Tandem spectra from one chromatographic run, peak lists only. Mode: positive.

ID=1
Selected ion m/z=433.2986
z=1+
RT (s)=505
m/z        rel_int
=====================
64.9472    3
92.8661    4
197.0125   6
213.0067   31
214.9857   42
228.9812   8
229.0017   100
230.0015   9
230.9801   7
232.9960   22
247.0125   27
267.0895   18
281.1053   17
283.0854   6
291.9935   5
298.1772   5
299.0771   6
433.2932   34

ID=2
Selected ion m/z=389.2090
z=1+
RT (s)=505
m/z        rel_int
=====================
64.9779    4
81.0495    4
153.0027   6
155.0187   12
171.0140   92
199.9970   5
389.2092   100

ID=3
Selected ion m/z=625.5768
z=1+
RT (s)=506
m/z        rel_int
=====================
137.0085   2
153.0036   14
155.0192   21
171.0140   100
172.0132   5
172.9935   2
391.3061   7

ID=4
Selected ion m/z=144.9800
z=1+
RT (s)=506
m/z        rel_int
=====================
62.9295    19
103.9556   16
121.9662   100
144.9822   3

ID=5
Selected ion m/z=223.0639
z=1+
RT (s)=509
m/z        rel_int
=====================
73.0471    6
91.0577    6
125.0892   5
155.9746   20
200.9734   11
207.0337   7
209.0132   19
223.0634   100

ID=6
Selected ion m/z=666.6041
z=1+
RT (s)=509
m/z        rel_int
=====================
153.0035   12
155.0191   20
171.0141   100
172.0144   4
391.3062   15
407.3019   4
643.5861   3
644.5914   3

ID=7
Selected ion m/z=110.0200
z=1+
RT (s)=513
m/z        rel_int
=====================
67.0549    4
72.9374    6
74.9981    4
77.9988    8
87.0042    100
88.0044    33
96.0093    13
97.0096    23

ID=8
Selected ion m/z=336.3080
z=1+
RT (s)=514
m/z        rel_int
=====================
64.9778    100
75.0262    13
80.9480    10
93.0366    32
117.0731   34
131.0887   14
200.9519   13

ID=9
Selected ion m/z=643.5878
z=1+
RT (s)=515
m/z        rel_int
=====================
78.0376    4
153.0035   17
155.0194   16
171.0139   100
391.3063   6
447.3360   4
459.8113   5

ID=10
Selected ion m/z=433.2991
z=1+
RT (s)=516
m/z        rel_int
=====================
77.0292    4
90.9768    17
102.1058   4
188.7968   5
197.0118   9
198.9909   18
213.0071   33
214.9861   39
229.0015   100
230.0014   8
230.9809   7
232.9969   20
243.1654   4
247.0125   25
248.9900   5
267.0901   11
427.0278   5
433.2968   19

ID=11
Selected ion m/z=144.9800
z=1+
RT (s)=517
m/z        rel_int
=====================
62.9295    17
103.9556   16
121.9662   100
144.9822   4

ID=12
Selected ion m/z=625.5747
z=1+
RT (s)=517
m/z        rel_int
=====================
137.0088   2
153.0035   18
155.0191   23
156.9990   2
171.0140   100
172.0139   5
172.9940   2
391.3061   11
407.3016   2

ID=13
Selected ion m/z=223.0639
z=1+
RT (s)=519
m/z        rel_int
=====================
73.0474    6
80.9478    5
91.0573    10
155.9746   6
177.9563   5
178.8084   4
200.9721   5
207.0318   8
209.0133   5
223.0638   100

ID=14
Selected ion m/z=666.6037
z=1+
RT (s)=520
m/z        rel_int
=====================
153.0034   14
155.0191   21
171.0141   100
172.0135   5
391.3060   8
643.5912   2

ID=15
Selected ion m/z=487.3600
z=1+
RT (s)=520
m/z        rel_int
=====================
60.0537    5
153.0045   25
155.0198   12
171.0140   100
172.0152   7
229.0022   7
239.1122   40
245.2685   5
280.1916   5
438.1604   6

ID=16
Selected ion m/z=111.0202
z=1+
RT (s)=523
m/z        rel_int
=====================
55.0548    3
69.0452    3
69.0703    3
70.0654    3
70.9421    8
77.9989    3
83.0605    2
87.0041    88
88.0043    100
89.0021    26
96.0093    7
97.0096    60
98.0073    14

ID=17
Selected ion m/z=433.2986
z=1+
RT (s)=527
m/z        rel_int
=====================
69.8879    3
91.0573    4
173.0112   6
197.0123   8
198.9906   8
213.0063   29
214.9858   43
222.9013   3
229.0018   100
230.0017   6
230.9820   5
232.9962   8
247.0114   27
248.9891   4
267.0898   17
281.1053   8
283.0856   7
297.1007   14
299.0792   7
433.2950   29

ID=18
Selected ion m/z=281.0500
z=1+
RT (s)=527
m/z        rel_int
=====================
61.9825    14
64.9778    24
80.9479    20
91.0574    37
98.8833    15
247.8758   17
259.0645   18
266.9997   64
281.0514   100

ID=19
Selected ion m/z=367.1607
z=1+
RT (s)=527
m/z        rel_int
=====================
95.9393    5
204.1177   5
206.8066   6
237.0845   5
266.9995   7
281.0532   6
283.0299   100
284.0332   9
285.0446   40
299.0636   10

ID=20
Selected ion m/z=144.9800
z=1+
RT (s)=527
m/z        rel_int
=====================
62.9295    19
103.9556   16
121.9662   100
144.9822   3

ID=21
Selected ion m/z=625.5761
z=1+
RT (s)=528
m/z        rel_int
=====================
153.0034   15
155.0191   23
171.0140   100
172.0141   6
391.3047   7

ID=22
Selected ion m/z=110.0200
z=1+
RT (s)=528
m/z        rel_int
=====================
67.0546    3
72.9375    6
77.9990    9
87.0041    100
88.0043    36
96.0094    10
97.0096    20

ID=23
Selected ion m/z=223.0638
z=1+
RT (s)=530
m/z        rel_int
=====================
73.0471    4
91.0575    11
155.9748   3
177.9564   3
200.9724   3
207.0318   14
209.0127   8
223.0638   100

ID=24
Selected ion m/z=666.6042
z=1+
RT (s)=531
m/z        rel_int
=====================
153.0034   13
155.0191   17
171.0140   100
172.0140   6
391.3051   18
407.2999   3
643.5865   2

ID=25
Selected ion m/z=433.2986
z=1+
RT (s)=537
m/z        rel_int
=====================
197.0108   14
198.9902   9
213.0071   33
214.9862   51
229.0014   100
230.9814   7
232.9971   23
247.0124   37
248.9891   8
267.0897   11
281.1064   10
283.0857   13
297.1027   8
299.0800   12
433.3003   32

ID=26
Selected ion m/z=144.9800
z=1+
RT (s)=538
m/z        rel_int
=====================
62.9295    19
103.9557   15
121.9662   100
144.9823   4

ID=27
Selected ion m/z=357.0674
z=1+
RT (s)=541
m/z        rel_int
=====================
57.0705    5
73.0471    34
91.0574    100
95.0336    7
133.0859   8
154.9381   6
285.0091   12
286.0091   11
287.0080   26
357.0677   28

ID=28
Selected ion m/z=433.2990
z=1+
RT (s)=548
m/z        rel_int
=====================
63.0499    6
77.0704    5
87.9777    5
90.9763    5
106.0890   5
197.0107   10
213.0069   24
214.9864   72
229.0018   100
230.0022   9
232.9968   9
247.0126   35
267.0906   23
283.0833   12
297.9297   8
339.8376   7
393.2951   10
420.9755   6
433.2986   45

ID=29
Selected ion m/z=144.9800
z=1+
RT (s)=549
m/z        rel_int
=====================
62.9295    16
103.9556   12
121.9662   100
144.9823   4

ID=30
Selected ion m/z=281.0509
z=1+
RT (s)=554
m/z        rel_int
=====================
72.9888    20
80.9481    22
91.0576    44
91.9737    18
247.1741   21
266.9995   40
267.9922   21
281.0499   100

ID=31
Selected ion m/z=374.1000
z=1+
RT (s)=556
m/z        rel_int
=====================
68.9558    4
73.0473    35
91.0575    100
92.0568    6
93.0546    21
104.9250   5
161.8955   5
239.1885   6
285.0119   6
287.0070   37
288.0056   6
310.1145   6
311.0366   5
357.0697   10
358.0703   11
359.0692   5

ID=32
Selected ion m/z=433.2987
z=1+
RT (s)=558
m/z        rel_int
=====================
122.9735   5
130.0297   5
169.8831   5
197.0118   8
198.9921   7
213.0074   19
214.9858   35
218.1243   5
229.0020   100
230.0017   8
230.9812   7
232.9964   11
247.0129   27
248.9933   6
281.1046   8
299.0793   10
356.9851   5
433.2976   43

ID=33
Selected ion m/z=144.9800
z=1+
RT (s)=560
m/z        rel_int
=====================
62.9295    17
103.9556   13
121.9662   100
144.9823   4

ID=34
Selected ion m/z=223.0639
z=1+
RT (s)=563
m/z        rel_int
=====================
53.3709    20
63.9762    17
133.2791   21
223.0643   100

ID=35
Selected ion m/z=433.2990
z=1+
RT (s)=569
m/z        rel_int
=====================
71.0858    3
85.1014    5
197.0116   12
198.9907   10
210.9912   2
213.0065   30
214.0072   2
214.9861   42
215.9865   2
229.0016   100
230.0010   11
230.9813   11
231.0172   5
232.9962   19
247.0118   26
248.9911   8
267.0901   15
281.1051   12
283.0841   11
297.0999   8
299.0798   7
433.2985   31

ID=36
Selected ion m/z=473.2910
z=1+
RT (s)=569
m/z        rel_int
=====================
53.9327    5
101.8978   6
188.1565   6
338.1742   6
433.2991   14
469.2056   6
473.2909   100

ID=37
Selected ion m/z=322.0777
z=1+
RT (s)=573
m/z        rel_int
=====================
281.0511   11
283.0301   10
299.0614   100
300.0616   17

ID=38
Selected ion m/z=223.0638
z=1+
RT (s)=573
m/z        rel_int
=====================
91.0578    14
194.8646   12
211.0454   13
223.0632   100

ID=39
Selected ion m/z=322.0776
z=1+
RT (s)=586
m/z        rel_int
=====================
73.0227    2
146.9550   2
222.1444   3
281.0508   11
283.0303   11
295.1778   2
299.0614   100
300.0614   20

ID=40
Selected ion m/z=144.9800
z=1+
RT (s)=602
m/z        rel_int
=====================
62.9295    18
103.9556   12
121.9662   100
144.9823   3

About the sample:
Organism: Rattus
MS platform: Q Exactive
Preparation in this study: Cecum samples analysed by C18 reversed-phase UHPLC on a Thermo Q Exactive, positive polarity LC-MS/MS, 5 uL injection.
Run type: standard
Material: standard mix
Method: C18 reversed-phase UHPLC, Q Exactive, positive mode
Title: SEED - Rat Cecum
Tags: SEED, CMI, rat, cecum
